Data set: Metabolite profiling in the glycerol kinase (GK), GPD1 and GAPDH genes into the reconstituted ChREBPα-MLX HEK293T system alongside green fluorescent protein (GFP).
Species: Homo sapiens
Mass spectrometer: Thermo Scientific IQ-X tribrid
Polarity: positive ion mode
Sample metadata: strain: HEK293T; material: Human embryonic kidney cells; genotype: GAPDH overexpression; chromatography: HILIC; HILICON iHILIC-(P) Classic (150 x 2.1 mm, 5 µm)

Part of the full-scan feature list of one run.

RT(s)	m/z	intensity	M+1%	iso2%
409	279.094	1.3e5	-	-
409	158.154	1.3e5	-	-
409	322.036	1.3e5	-	-
409	95.060	1.2e5	-	-
409	88.076	1.2e5	-	-
409	288.203	1.2e5	-	-
409	371.241	1.2e5	-	-
409	306.062	1.1e5	-	-
409	221.114	1.1e5	-	-
409	228.087	1.0e5	-	-
409	194.154	9.8e4	-	-
409	260.197	9.8e4	-	-
409	283.096	7.5e4	-	-
409	316.187	7.5e4	-	-
409	239.139	7.4e4	-	-
409	163.054	7.2e4	-	-
409	399.188	7.0e4	-	-
409	290.172	6.9e4	-	-
409	220.647	6.6e4	-	-
409	247.104	6.2e4	-	-
409	254.043	6.0e4	-	-
409	155.082	5.9e4	-	-
409	100.039	5.6e4	-	-
409	253.086	5.4e4	-	-
409	191.037	5.1e4	-	-
409	126.055	5.1e4	-	-
409	165.114	4.8e4	-	-
409	300.203	4.7e4	-	-
409	313.097	4.5e4	-	-
409	321.949	4.5e4	-	-
409	140.071	4.3e4	-	-
409	260.186	4.2e4	-	-
409	186.124	4.1e4	-	-
411	184.074	4.5e5	-	-
411	233.059	2.1e5	-	-
411	294.119	1.5e5	-	-
411	246.109	9.8e4	-	-
411	328.151	7.9e4	-	-
411	304.151	6.2e4	-	-
411	408.236	5.4e4	-	-
